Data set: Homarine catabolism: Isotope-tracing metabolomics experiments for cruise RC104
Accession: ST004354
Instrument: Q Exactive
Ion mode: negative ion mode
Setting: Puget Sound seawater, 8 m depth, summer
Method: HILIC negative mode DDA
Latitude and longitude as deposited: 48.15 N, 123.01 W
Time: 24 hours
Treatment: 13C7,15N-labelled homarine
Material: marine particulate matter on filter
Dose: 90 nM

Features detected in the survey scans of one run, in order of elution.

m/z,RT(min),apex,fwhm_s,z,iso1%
157.0511,2.18,3.0e4,13,-,-
105.0545,2.18,2.9e4,12,-,-
117.0909,2.18,2.0e4,48,-,-
171.1018,2.21,7.7e4,27,-,-
163.0755,2.21,2.0e4,15,-,-
228.1601,2.21,1.8e4,9,-,-
197.1179,2.21,1.4e4,15,-,-
297.1529,2.21,1.2e4,15,-,-
180.0328,2.23,3.7e4,15,-,-
129.0546,2.23,3.1e4,29,-,-
375.1296,2.23,2.8e4,15,-,-
217.0417,2.23,2.4e4,12,-,-
137.0234,2.23,2.2e4,20,-,-
151.0391,2.25,2.1e4,32,-,-
229.1552,2.25,1.7e4,9,-,-
213.1127,2.25,1.2e4,30,-,-
367.2124,2.27,3.5e4,21,-,-
136.0030,2.27,1.6e4,18,-,-
294.1791,2.27,1.4e4,22,-,-
199.0065,2.29,4.1e4,18,-,-
61.0165,2.29,3.0e4,19,-,-
301.2019,2.29,2.4e4,11,-,-
305.1241,2.32,8.0e4,8,-,-
141.0003,2.32,7.5e4,46,-,-
287.1289,2.32,3.8e4,8,-,-
223.0607,2.32,2.5e4,12,-,-
107.0490,2.32,1.6e4,30,-,-
349.2020,2.34,3.5e4,14,-,-
138.0186,2.34,3.5e4,26,-,-
171.0113,2.34,3.4e4,11,-,-
277.1443,2.34,2.0e4,10,-,-
164.0344,2.34,1.9e4,13,-,-
212.0259,2.34,1.9e4,18,-,-
159.1018,2.34,1.8e4,18,-,-
111.0439,2.34,1.5e4,22,-,-
299.1863,2.34,1.4e4,8,-,-
183.1019,2.36,8.0e4,11,-,-
213.0431,2.36,7.2e4,8,-,-
97.0282,2.36,3.9e4,10,-,-
224.9846,2.36,3.9e4,30,-,-
379.1155,2.36,3.5e4,10,-,-
241.0714,2.36,3.4e4,15,-,-
163.0392,2.36,3.2e4,11,-,-
61.0169,2.36,3.0e4,15,-,-
113.0596,2.36,2.6e4,6,-,-
229.0713,2.36,1.7e4,10,-,-
151.0754,2.36,1.6e4,27,-,-
141.0911,2.36,1.2e4,22,-,-
170.0814,2.36,1.2e4,44,-,-
131.0702,2.39,9.2e4,6,-,-
155.0704,2.39,7.8e4,6,-,-
193.0863,2.39,7.6e4,6,-,-
157.0861,2.39,7.1e4,9,-,-
74.9895,2.39,6.7e4,16,-,-
93.0001,2.39,6.2e4,19,-,-
92.0204,2.39,6.0e4,19,-,-
215.1178,2.39,5.9e4,6,-,-
431.2435,2.39,5.7e4,6,-,-
143.0703,2.39,5.0e4,7,-,-
187.0604,2.39,4.7e4,9,-,-
199.1045,2.39,4.7e4,6,-,-
225.1605,2.39,4.6e4,13,-,-
135.0440,2.39,4.5e4,7,-,-
215.0994,2.39,4.3e4,8,-,-
193.1046,2.39,3.7e4,6,-,-
93.0177,2.39,3.7e4,15,-,-
173.1174,2.39,3.5e4,4,-,-
185.0813,2.39,3.3e4,10,-,-
169.0497,2.39,3.0e4,7,-,-
61.0361,2.39,3.0e4,32,-,-
125.0596,2.39,2.9e4,9,-,-
387.2177,2.39,2.8e4,11,-,-
215.0920,2.39,2.8e4,8,-,-
259.0822,2.39,2.5e4,8,-,-
291.1084,2.39,2.4e4,7,-,-
383.2074,2.39,2.3e4,8,-,-
139.0754,2.39,2.2e4,15,-,-
109.0646,2.39,2.2e4,11,-,-
183.0655,2.39,2.2e4,7,-,-
137.0598,2.39,1.9e4,14,-,-
243.0871,2.39,1.9e4,18,-,-
187.0969,2.39,1.8e4,18,-,-
273.0980,2.39,1.8e4,18,-,-
167.0705,2.39,1.7e4,31,-,-
165.0549,2.39,1.7e4,16,-,-
403.2123,2.39,1.7e4,6,-,-
149.0962,2.39,1.6e4,15,-,-
127.0754,2.39,1.5e4,35,-,-
155.0340,2.39,1.5e4,29,-,-
200.0940,2.39,1.3e4,12,-,-
233.1027,2.41,7.7e4,9,-,-
417.2283,2.41,5.5e4,6,-,-
415.2125,2.41,4.6e4,7,-,-
171.0653,2.41,4.3e4,6,-,-
169.0861,2.41,4.0e4,9,-,-
314.0840,2.41,3.4e4,6,-,-
238.1275,2.41,3.4e4,14,-,-
115.0389,2.41,2.9e4,19,-,-
201.0762,2.41,2.7e4,7,-,-
181.0862,2.41,2.6e4,16,-,-
